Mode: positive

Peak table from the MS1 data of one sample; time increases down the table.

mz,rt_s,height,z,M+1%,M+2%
679.814,247,3.6e4,-,-,-
670.415,247,3.3e4,-,-,-
680.016,247,3.3e4,-,-,-
672.011,247,3.1e4,-,-,-
840.001,247,2.9e4,-,-,-
679.418,247,2.8e4,-,-,-
676.191,247,2.7e4,-,-,-
577.333,247,2.7e4,-,-,-
850.759,247,2.6e4,-,-,-
670.790,247,2.6e4,-,-,-
683.822,247,2.5e4,-,-,-
767.474,247,2.2e4,-,-,-
556.024,247,2.2e4,-,-,-
567.324,247,2.0e4,-,-,-
570.349,247,5.3e4,3,76,-
568.856,247,5.2e4,2,108,-
568.532,247,4.8e4,2,96,-
573.843,247,4.6e4,3,130,-
678.822,247,4.5e4,-,-,-
860.272,247,4.3e4,2,132,-
679.023,247,4.2e4,-,-,-
859.033,247,4.2e4,2,158,-
569.179,247,4.0e4,-,-,-
560.342,247,3.7e4,-,-,-
583.837,247,2.9e4,-,-,-
861.763,247,2.8e4,-,-,-
570.031,247,2.7e4,-,-,-
685.395,247,2.5e4,-,-,-
574.828,247,2.5e4,-,-,-
767.467,247,2.4e4,-,-,-
581.836,247,2.3e4,-,-,-
679.595,247,2.3e4,-,-,-
855.519,247,2.1e4,-,-,-
684.993,247,2.1e4,-,-,-
583.195,248,4.3e4,-,-,-
682.828,248,3.9e4,-,-,-
575.184,248,3.9e4,-,-,-
687.831,248,3.8e4,-,-,-
582.186,248,3.8e4,2,96,-
697.427,248,3.6e4,-,-,-
871.278,248,3.5e4,2,141,-
691.633,248,3.4e4,-,-,-
574.678,248,3.1e4,-,-,-
701.434,248,3.1e4,-,-,-
584.835,248,2.8e4,-,-,-
680.816,248,2.6e4,-,-,-
575.037,248,2.5e4,-,-,-
578.332,248,2.2e4,-,-,-
693.800,248,2.1e4,-,-,-
199.125,248,1.8e4,-,-,-
871.532,248,5.3e4,2,59,-
583.361,248,5.0e4,3,125,-
585.189,248,4.8e4,2,58,-
588.521,248,4.3e4,3,95,-
696.636,248,4.0e4,-,-,-
581.348,248,3.8e4,3,106,-
590.189,248,3.3e4,-,-,-
870.044,248,3.2e4,1,63,-
700.438,248,2.9e4,-,-,-
599.344,248,2.8e4,-,-,-
596.342,248,2.6e4,2,90,-
702.611,248,2.4e4,-,-,-
689.620,248,2.4e4,-,-,-
578.036,248,2.3e4,-,-,-
589.839,248,2.0e4,-,-,-
585.835,248,2.0e4,-,-,-
592.048,248,1.8e4,-,-,-
593.374,248,5.3e4,-,-,-
882.536,248,4.8e4,-,-,-
590.547,248,4.5e4,2,112,-
592.188,248,4.4e4,3,89,-
591.192,248,4.2e4,3,161,-
711.032,248,3.2e4,-,-,-
881.048,248,3.1e4,2,161,-
265.163,248,3.1e4,-,-,-
892.551,248,5.1e4,1,87,-
727.649,248,5.1e4,1,64,-
597.196,248,5.1e4,2,59,-
603.363,248,5.1e4,3,85,-
717.249,248,5.0e4,-,-,-
719.238,248,4.5e4,-,-,-
605.376,248,4.5e4,3,138,-
582.355,248,4.0e4,-,-,-
605.202,248,3.7e4,-,-,-
221.138,248,3.7e4,-,-,-
592.689,248,3.5e4,2,69,-
714.040,248,3.0e4,-,-,-
720.618,248,2.9e4,-,-,-
711.415,248,2.7e4,-,-,-
718.048,248,2.7e4,-,-,-
243.152,248,2.7e4,-,-,-
599.868,248,2.5e4,-,-,-
503.308,248,2.2e4,-,-,-
715.236,248,2.2e4,-,-,-
133.085,248,2.1e4,-,-,-
894.784,248,2.0e4,-,-,-
516.313,248,1.8e4,-,-,-
726.661,249,5.4e4,-,-,-
728.242,249,5.3e4,-,-,-
607.200,249,5.1e4,2,51,-
